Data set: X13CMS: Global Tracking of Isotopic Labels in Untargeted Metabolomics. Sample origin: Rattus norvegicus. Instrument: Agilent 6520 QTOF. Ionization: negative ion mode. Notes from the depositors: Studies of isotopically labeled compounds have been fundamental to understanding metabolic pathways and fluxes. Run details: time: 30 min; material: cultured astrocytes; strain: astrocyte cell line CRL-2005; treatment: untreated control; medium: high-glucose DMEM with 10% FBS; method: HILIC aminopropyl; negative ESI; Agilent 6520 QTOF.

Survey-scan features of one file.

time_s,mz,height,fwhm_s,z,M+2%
1062,982.932,2.8e3,34,-,-
1062,861.435,2.6e3,36,-,-
1063,760.948,4.3e3,7,-,-
1063,855.468,2.4e3,11,-,-
1063,1370.885,2.3e3,12,-,-
1064,447.983,4.7e3,75,-,-
1064,669.973,3.7e3,20,-,-
1064,1013.910,3.4e3,42,-,-
1064,1066.947,3.3e3,13,-,-
1064,1055.911,2.9e3,36,-,-
1064,1000.901,2.7e3,24,-,-
1064,919.937,2.7e3,9,-,-
1064,1082.891,2.6e3,28,-,-
1064,1183.940,2.4e3,11,-,-
1064,820.433,2.4e3,16,-,-
1064,1047.935,2.3e3,9,-,-
1065,866.865,4.5e3,14,-,-
1065,901.925,4.4e3,85,-,-
1065,848.905,4.0e3,66,-,-
1065,1012.907,3.0e3,58,-,-
1065,1025.434,2.7e3,31,-,-
1065,1247.887,2.6e3,23,1,-
1065,1193.881,2.6e3,17,-,-
1065,1029.895,2.4e3,14,-,-
1065,181.008,1.0e4,255,-,-
1065,972.906,6.4e3,82,-,-
1065,833.957,4.0e3,55,-,-
1065,818.932,3.5e3,51,-,-
1065,931.906,3.4e3,49,1,-
1065,755.961,3.2e3,7,-,-
1065,844.943,2.8e3,6,-,-
1065,1102.950,2.7e3,12,-,-
1065,1270.895,2.5e3,14,1,-
1065,1252.880,2.4e3,7,1,-
1066,751.964,3.9e3,7,-,-
1066,775.994,3.7e3,28,-,-
1066,900.920,3.2e3,13,-,-
1066,777.924,3.0e3,28,-,-
1066,1328.887,2.4e3,24,-,-
1066,1298.882,2.4e3,17,-,-
1066,825.968,2.4e3,8,-,-
1066,1079.935,2.4e3,8,-,-
1066,902.435,2.3e3,44,-,-
1067,790.943,4.9e3,101,-,-
1067,693.997,4.5e3,31,-,-
1067,1030.869,4.2e3,56,-,-
1067,849.900,3.2e3,57,-,-
1067,961.980,3.2e3,9,-,-
1067,1135.900,2.9e3,6,-,-
1067,959.893,2.7e3,31,-,-
1067,1165.877,2.6e3,10,-,-
1067,1288.890,2.6e3,11,-,-
1067,1246.873,2.5e3,17,-,-
1067,1234.862,2.4e3,9,1,-
1067,1110.878,2.4e3,22,-,-
1067,1207.881,2.4e3,9,-,-
1067,943.431,2.4e3,36,-,-
1068,749.947,7.6e3,6,-,-
1068,970.912,5.4e3,86,1,-
1068,778.928,4.7e3,63,2,-
1068,737.919,3.7e3,53,-,-
1068,708.935,3.1e3,69,-,-
1068,918.897,3.0e3,24,-,-
1068,779.955,2.9e3,6,-,-
1068,707.936,2.8e3,24,-,-
1068,1242.911,2.7e3,10,-,-
1068,1041.891,2.6e3,40,-,-
1068,1229.886,2.5e3,4,-,-
1068,1089.925,2.5e3,11,-,-
1069,99.006,9.1e3,286,-,-
1069,774.014,8.5e3,12,-,-
1069,427.018,7.5e3,239,-,-
1069,749.949,7.5e3,62,-,-
1069,365.981,4.6e3,240,-,-
1069,801.952,3.5e3,16,2,-
1069,891.920,3.3e3,53,-,-
1069,1276.861,3.0e3,20,1,70
1069,1007.941,2.8e3,6,-,-
1069,857.980,2.8e3,16,-,-
1069,1330.871,2.4e3,9,-,-
1070,890.904,8.3e3,78,-,-
1070,860.927,4.8e3,63,1,-
1070,930.903,3.3e3,55,-,-
1070,1106.907,3.0e3,16,-,-
1070,1206.887,2.9e3,17,-,-
1070,283.978,2.8e3,66,-,-
1070,1001.916,2.7e3,16,-,-
1070,1260.881,2.5e3,14,-,-
1071,430.967,3.8e3,82,-,-
1071,798.992,3.5e3,27,-,-
1071,676.973,3.3e3,88,-,-
1071,943.920,3.0e3,20,-,-
1071,1095.896,2.9e3,11,-,-
1071,1000.887,2.8e3,29,-,-
1071,1170.863,2.6e3,7,-,-
1071,867.928,2.6e3,10,-,-
1071,965.943,2.5e3,5,-,-
1071,847.913,2.4e3,32,-,-
1072,750.016,5.2e3,6,-,-
1072,529.986,5.0e3,62,-,-
1072,588.941,4.4e3,79,-,-
1072,670.944,4.1e3,78,-,-
1072,760.954,3.6e3,31,-,-
1072,1113.879,2.9e3,23,-,-
1072,1159.921,2.9e3,12,-,-
1072,867.003,2.8e3,11,-,-
1072,588.010,2.7e3,8,-,-
1072,678.956,2.6e3,24,-,-
1073,819.918,4.6e3,46,-,-
1073,1053.915,4.1e3,68,-,-
1073,512.969,3.5e3,90,-,-
1073,946.880,3.1e3,24,-,-
1073,895.944,2.8e3,13,-,-
1073,1070.872,2.4e3,16,-,-
1073,890.419,2.3e3,10,-,-
1074,888.909,7.1e3,82,-,-
1074,809.923,3.7e3,43,-,-
1074,736.918,2.9e3,21,-,-
1074,643.948,2.9e3,14,-,-
1074,962.932,2.4e3,20,-,-
1075,749.976,6.9e3,40,-,-
1075,961.998,3.1e3,7,-,-
1075,973.915,3.0e3,55,-,-
1075,861.428,2.7e3,26,-,-
1075,556.996,2.6e3,57,-,-
1075,997.941,2.5e3,17,-,-
1076,348.964,4.0e3,87,-,-
1076,761.946,3.8e3,8,-,-
1076,864.879,3.4e3,30,-,-
1076,1019.964,3.1e3,10,-,-
1076,1135.893,2.7e3,16,-,-
1076,814.957,2.7e3,12,-,-
1076,821.961,2.7e3,12,-,-
1076,755.926,2.5e3,8,-,-
1076,849.415,2.4e3,23,-,-
1076,1088.851,2.4e3,8,-,-
1076,1195.874,2.3e3,23,-,-
1077,807.918,5.3e3,66,-,-
1077,948.865,4.7e3,64,-,-
1077,889.918,4.6e3,85,-,-
1077,767.899,3.1e3,51,-,-
1077,836.895,3.0e3,51,-,-
1077,873.927,3.0e3,12,-,-
1077,924.901,2.8e3,7,-,-
1077,1252.839,2.6e3,18,-,-
1078,586.015,5.0e3,19,-,-
1078,669.974,3.7e3,8,-,-
1078,779.918,3.1e3,23,-,-
1078,1094.883,2.5e3,14,1,-
1079,594.971,3.2e3,89,-,-
1079,505.990,3.2e3,8,-,-
1079,727.930,3.1e3,35,-,-
1079,1036.911,2.4e3,16,-,-
1079,1288.862,2.4e3,7,-,-
1080,889.927,4.3e3,17,-,-
1080,696.930,3.0e3,53,-,-
1080,1028.871,2.9e3,50,1,-
1080,883.934,2.8e3,10,-,-
1080,1082.876,2.4e3,8,-,-
1080,724.903,1.2e4,81,-,-
1080,504.015,6.4e3,20,-,-
1080,506.937,4.1e3,76,-,-
1080,752.942,3.7e3,71,-,-
1080,339.939,3.3e3,87,-,-
1080,868.864,3.3e3,64,-,-
1080,761.936,3.3e3,8,-,-
1080,342.009,2.6e3,8,-,-
1080,1065.901,2.5e3,7,-,-
1080,900.906,2.5e3,13,-,-
1081,642.900,1.1e4,83,-,-
1081,424.934,4.8e3,66,-,-
1081,1112.864,3.6e3,36,-,-
1081,818.914,3.0e3,13,-,-
1082,692.032,1.0e4,22,-,-
1082,670.013,3.5e3,8,-,-
1082,779.930,3.0e3,8,-,-
1082,918.885,3.0e3,36,-,-
1082,754.898,3.0e3,29,-,-
1082,266.961,2.8e3,76,-,-
1082,867.913,2.6e3,13,-,-
1083,766.903,3.4e3,52,-,-
1083,877.890,2.9e3,43,-,-
1083,561.971,2.8e3,14,-,-
1083,1031.887,2.7e3,35,-,-
1083,1032.870,2.6e3,25,-,-
1083,950.864,2.6e3,45,-,-
1084,806.906,9.6e3,82,-,-
1084,646.901,4.1e3,83,-,-
1084,402.976,3.7e3,30,-,-
1084,199.979,2.6e3,63,-,-
1084,684.894,2.5e3,19,-,-
1084,906.873,2.5e3,26,-,-
1085,782.865,5.0e3,79,-,-
1085,392.991,3.4e3,76,-,-
1085,837.890,2.9e3,6,-,-
1085,785.905,2.9e3,9,-,-
1085,947.892,2.7e3,31,-,-
1085,638.987,2.4e3,22,-,-
1085,873.918,2.4e3,10,-,-
1086,808.903,1.1e4,77,-,-
